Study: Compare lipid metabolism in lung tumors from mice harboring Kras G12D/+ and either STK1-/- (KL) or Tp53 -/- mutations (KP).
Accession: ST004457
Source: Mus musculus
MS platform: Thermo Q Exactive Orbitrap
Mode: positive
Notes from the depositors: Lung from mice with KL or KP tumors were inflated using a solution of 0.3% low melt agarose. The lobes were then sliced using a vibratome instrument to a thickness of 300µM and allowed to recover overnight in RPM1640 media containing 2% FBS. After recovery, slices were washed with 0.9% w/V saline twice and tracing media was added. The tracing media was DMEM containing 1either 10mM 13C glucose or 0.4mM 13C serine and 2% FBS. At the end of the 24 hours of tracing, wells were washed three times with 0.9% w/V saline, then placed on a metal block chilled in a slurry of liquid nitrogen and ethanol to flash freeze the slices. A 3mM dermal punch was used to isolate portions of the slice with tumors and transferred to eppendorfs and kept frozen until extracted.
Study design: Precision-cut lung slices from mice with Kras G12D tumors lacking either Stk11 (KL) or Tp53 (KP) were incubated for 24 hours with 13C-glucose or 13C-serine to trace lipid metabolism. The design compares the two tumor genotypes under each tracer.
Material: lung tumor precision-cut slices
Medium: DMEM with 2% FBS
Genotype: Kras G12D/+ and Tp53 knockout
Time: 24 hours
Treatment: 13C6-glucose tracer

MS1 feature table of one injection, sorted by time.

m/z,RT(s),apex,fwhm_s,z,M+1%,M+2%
827.690,794,1.5e6,7,-,-,-
802.573,794,1.5e6,5,1,45,-
955.852,794,1.4e6,21,1,51,74
960.735,794,1.2e6,5,1,66,-
806.607,794,1.1e6,6,-,-,-
587.548,794,9.8e5,9,-,-,-
847.670,794,9.2e5,10,-,-,-
781.630,794,8.2e5,7,-,-,-
589.554,794,8.2e5,8,-,-,-
643.529,794,4.3e6,6,1,42,15
646.539,794,3.3e6,6,1,42,-
625.519,794,2.2e6,6,1,50,-
628.528,794,1.4e6,6,1,61,-
698.629,794,1.2e6,5,1,46,-
713.582,794,1.1e6,15,-,-,-
698.255,795,3.2e6,5,1,54,36
665.511,795,1.6e6,6,-,-,-
1276.354,795,1.5e6,9,1,112,-
664.624,795,5.9e6,6,1,44,-
826.687,795,3.8e6,7,-,-,-
710.572,795,1.8e6,14,-,-,-
896.639,795,1.6e6,24,-,-,-
626.572,795,1.3e6,5,-,-,-
828.666,795,1.3e6,9,1,58,-
1136.803,796,1.7e6,4,1,58,-
796.707,796,1.6e6,5,-,-,-
951.740,796,1.3e6,14,1,86,-
608.527,796,1.2e6,5,-,-,-
716.603,796,1.1e6,8,-,-,-
702.587,796,9.0e5,6,-,-,-
772.676,796,8.0e6,5,1,50,39
775.669,796,2.5e6,6,1,59,-
806.646,796,1.9e6,5,1,54,-
582.582,796,1.6e6,4,1,36,-
776.689,796,1.6e6,5,1,50,-
622.614,796,1.5e6,5,1,51,-
641.511,796,1.3e6,6,1,66,-
1074.773,796,1.1e6,8,1,97,-
646.561,796,8.6e5,19,-,-,-
794.700,797,6.1e6,5,-,-,-
893.673,797,3.9e6,6,1,60,42
604.602,797,2.3e6,6,1,43,26
598.540,797,1.5e6,6,1,45,-
563.503,797,1.5e6,7,-,-,-
806.735,797,1.3e6,7,-,-,-
877.725,797,1.3e6,9,-,-,-
766.655,797,5.8e6,5,1,44,16
890.663,797,5.1e6,7,1,62,26
604.529,797,4.9e6,6,1,47,12
619.529,797,2.5e6,7,1,42,-
735.599,797,1.5e6,6,-,-,-
745.622,797,1.3e6,5,1,51,-
846.638,797,1.3e6,5,1,69,-
616.530,798,2.4e6,6,1,38,-
614.587,798,1.0e6,5,-,-,-
682.634,798,9.4e5,6,-,-,-
632.597,798,8.9e5,5,-,-,-
718.610,799,4.1e6,6,1,44,18
777.648,799,1.8e6,6,1,41,-
802.723,799,1.6e6,7,-,-,-
622.539,799,1.5e6,6,-,-,-
782.606,799,4.5e6,9,1,54,16
785.618,799,2.2e6,6,1,41,-
690.585,799,1.1e6,6,-,-,-
869.673,800,5.2e6,13,1,47,40
803.722,800,3.5e6,5,1,38,66
801.685,800,3.2e6,6,1,57,-
797.701,800,2.5e6,5,1,39,-
686.571,800,2.5e6,9,1,55,-
799.711,800,2.4e6,5,1,68,-
1574.329,800,2.2e6,5,1,112,66
630.618,800,1.9e6,9,1,51,-
689.582,800,1.6e6,7,-,-,-
798.691,800,8.6e6,5,1,42,21
866.663,800,5.9e6,14,-,-,-
801.714,800,3.6e6,5,-,-,-
648.629,800,2.0e6,5,1,41,-
868.667,800,1.7e6,5,-,-,-
850.668,800,1.6e6,5,1,47,-
796.697,800,1.2e6,5,-,-,-
807.737,800,1.2e6,6,-,-,-
761.578,800,9.0e5,14,-,-,-
810.682,801,8.8e6,5,1,51,12
792.669,801,2.2e6,5,1,35,-
873.688,801,1.2e6,6,1,39,-
771.638,801,7.7e6,7,1,44,-
1604.360,801,1.4e6,5,-,-,-
872.685,801,9.2e5,13,-,-,-
1600.346,802,8.5e6,5,1,108,66
830.606,802,9.2e5,8,1,69,-
748.586,802,1.3e6,6,1,64,-
852.646,803,1.8e6,6,-,-,-
1635.417,803,1.1e6,5,1,149,-
789.618,803,1.1e6,6,-,-,-
552.571,803,9.3e5,6,-,-,-
825.724,803,3.6e6,13,1,56,-
829.735,803,2.2e6,15,-,-,-
821.734,803,9.8e5,8,-,-,-
1649.346,803,8.1e5,5,-,-,-
782.597,804,1.7e6,5,-,-,-
1593.267,804,1.4e6,4,1,94,61
832.659,804,7.9e5,9,2,81,-
823.716,804,2.7e6,11,1,63,-
827.731,805,3.7e6,13,1,40,-
821.711,805,3.6e6,16,-,-,-
851.640,805,1.9e6,14,-,-,-
799.639,805,1.2e6,7,-,-,-
763.593,805,8.8e5,14,-,-,-
793.643,805,6.3e6,9,-,-,-
756.589,805,3.8e6,13,-,-,-
848.651,805,2.5e6,10,1,71,-
824.614,806,2.8e6,8,1,66,27
792.640,806,1.8e6,8,-,-,-
794.644,807,3.4e6,9,1,57,-
757.594,807,1.8e6,13,-,-,-
722.681,807,1.6e6,28,-,-,-
626.635,807,2.2e6,6,-,-,-
926.780,807,1.3e6,8,-,-,-
789.620,807,1.0e6,6,-,-,-
796.583,807,8.3e5,6,-,-,-
867.667,808,3.1e6,15,-,-,-
807.610,808,2.0e6,12,-,-,-
608.624,808,1.6e6,6,-,-,-
649.622,808,9.0e5,5,1,47,-
761.588,808,1.2e6,14,-,-,-
879.744,808,1.1e6,17,1,73,-
663.453,808,9.8e5,3,-,-,-
926.760,808,8.9e5,15,-,-,-
917.700,809,3.5e6,13,1,80,-
608.614,809,1.4e6,6,-,-,-
648.555,809,1.0e6,7,1,44,-
782.607,810,4.6e6,9,1,63,-
774.601,810,4.4e6,7,-,-,-
806.607,810,3.3e6,10,-,-,-
609.618,810,3.1e6,5,1,60,-
820.662,810,2.8e6,12,-,-,-
596.574,810,1.9e6,6,-,-,-
617.644,810,1.5e6,6,-,-,-
614.571,810,1.2e6,3,-,-,-
938.793,810,1.2e6,9,-,-,-
916.833,810,1.1e6,41,1,71,-
820.739,810,9.5e5,7,1,51,-
803.663,810,8.3e5,9,-,-,-
649.609,810,7.9e5,5,-,-,-
568.560,810,8.5e6,5,1,37,-
591.496,810,8.2e6,6,1,34,12
576.587,810,8.2e6,5,1,52,-
562.540,810,7.1e6,5,-,-,-
574.580,810,6.9e6,5,1,59,-
569.514,810,6.6e6,6,1,43,13
565.550,810,6.1e6,5,-,-,-
580.601,810,6.0e6,6,1,29,-
563.543,810,5.4e6,5,-,-,-
601.591,810,4.8e6,6,-,-,-
560.533,810,4.8e6,5,-,-,-
611.624,810,4.3e6,5,1,50,-
613.631,810,4.1e6,6,1,47,-
572.524,810,3.7e6,6,1,40,-
582.607,810,3.3e6,5,1,20,-
558.527,810,3.1e6,6,-,-,-
597.577,810,3.1e6,6,-,-,-
559.530,810,2.6e6,6,-,-,-
615.638,810,2.6e6,6,1,46,-
603.598,810,2.5e6,3,1,47,-
598.581,810,2.4e6,5,-,-,-
605.605,810,2.3e6,6,1,63,90
549.488,810,2.3e6,12,-,-,-
595.570,810,2.1e6,5,-,-,-
806.761,810,2.0e6,17,-,-,-
830.742,810,1.4e6,16,-,-,-
833.751,810,1.3e6,7,-,-,-
758.605,810,1.1e6,9,1,62,-
594.567,810,1.1e6,7,-,-,-
1163.013,810,9.8e5,4,1,52,-
712.608,810,8.8e5,13,-,-,-
584.563,810,8.2e5,6,-,-,-
578.594,811,7.8e6,5,1,38,-
572.574,811,4.7e6,6,-,-,-
594.506,811,4.1e6,5,1,32,-
573.577,811,3.5e6,5,-,-,-
624.556,811,1.1e6,7,-,-,-
593.563,811,1.1e6,4,-,-,-
645.545,811,1.0e6,6,-,-,-
570.567,811,5.4e6,5,1,52,-
561.536,811,4.2e6,6,-,-,-
599.584,811,4.1e6,6,1,55,-
801.657,811,3.0e6,10,1,38,-
584.614,811,1.1e6,5,-,-,-
836.697,811,1.0e6,6,1,64,-
607.470,811,1.0e6,6,-,-,-
824.652,812,6.8e6,9,1,55,-
509.493,812,3.3e6,5,1,34,-
775.605,812,2.2e6,7,1,27,27
788.616,812,2.2e6,17,-,-,-
824.705,812,9.4e5,5,-,-,-
860.637,812,8.2e5,10,-,-,-
792.702,812,8.6e6,6,-,-,-
819.658,812,5.1e6,9,-,-,-
527.503,812,2.4e6,5,1,36,-
544.530,812,1.1e6,5,1,38,-
